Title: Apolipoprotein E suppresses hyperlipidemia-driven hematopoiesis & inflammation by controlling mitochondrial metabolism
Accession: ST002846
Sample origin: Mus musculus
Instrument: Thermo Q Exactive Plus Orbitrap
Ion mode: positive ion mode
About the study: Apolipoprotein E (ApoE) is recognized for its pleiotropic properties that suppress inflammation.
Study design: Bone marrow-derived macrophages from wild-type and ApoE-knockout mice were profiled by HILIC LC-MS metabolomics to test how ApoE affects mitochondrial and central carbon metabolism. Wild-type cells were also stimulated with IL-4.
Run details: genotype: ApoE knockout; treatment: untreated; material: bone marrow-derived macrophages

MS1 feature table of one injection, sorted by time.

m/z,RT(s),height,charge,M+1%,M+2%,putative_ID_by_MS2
517.0122,579,3.1e6,1,13,-,
104.9887,581,1.9e6,-,-,-,
763.0197,581,1.7e6,1,20,-,
843.5189,581,1.2e6,-,-,-,
64.0160,584,1.8e8,-,-,-,
708.0385,587,1.8e6,1,21,-,
790.0411,587,1.7e6,1,22,-,
134.0188,589,1.1e7,1,3,-,
298.0247,589,8.9e6,1,8,-,
202.9692,589,5.3e6,-,-,-,
216.0219,589,5.3e6,-,-,-,
380.0277,589,4.8e6,1,13,-,
462.0309,589,4.3e6,1,16,-,
544.0342,589,3.5e6,1,15,-,
90.0549,589,3.1e6,-,-,-,
626.0359,589,2.4e6,1,17,-,
612.9834,589,1.4e6,-,-,-,
64.0160,590,1.9e8,-,-,-,
154.0586,590,3.4e6,-,-,-,
120.9662,590,2.6e6,-,-,-,
200.0682,590,2.5e6,-,-,-,
132.0768,590,1.5e6,-,-,-,
184.0945,592,3.4e6,1,7,-,
187.0036,592,2.2e6,-,-,-,
162.1124,592,1.9e6,-,-,-,C7H16NO3+
176.0406,594,2.0e6,-,-,-,
104.9958,594,1.4e6,-,-,-,
530.9815,595,2.1e6,-,-,-,
448.9782,597,3.0e6,1,15,-,
328.0353,597,2.9e6,-,-,-,
246.0323,597,2.4e6,-,-,-,
410.0384,597,1.8e6,-,-,-,
492.0414,597,1.3e6,-,-,-,
65.0193,599,4.7e6,-,-,-,
164.0293,599,4.0e6,1,5,-,
104.9923,600,2.3e8,-,-,-,
105.0422,602,9.3e7,-,-,-,
187.0039,604,2.4e6,-,-,-,
64.0159,605,1.8e8,-,-,-,
105.9959,605,5.2e6,-,-,-,
